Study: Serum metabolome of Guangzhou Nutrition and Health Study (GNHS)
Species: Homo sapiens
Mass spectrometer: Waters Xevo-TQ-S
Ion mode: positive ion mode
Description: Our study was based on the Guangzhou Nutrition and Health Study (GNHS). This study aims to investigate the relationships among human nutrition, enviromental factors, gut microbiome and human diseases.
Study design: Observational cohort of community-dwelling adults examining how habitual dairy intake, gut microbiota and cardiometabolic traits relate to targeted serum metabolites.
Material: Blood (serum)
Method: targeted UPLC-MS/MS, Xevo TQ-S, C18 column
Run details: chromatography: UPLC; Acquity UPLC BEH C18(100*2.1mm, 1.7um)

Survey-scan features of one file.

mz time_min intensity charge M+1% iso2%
517.000 6.70 3.1e3 - - -
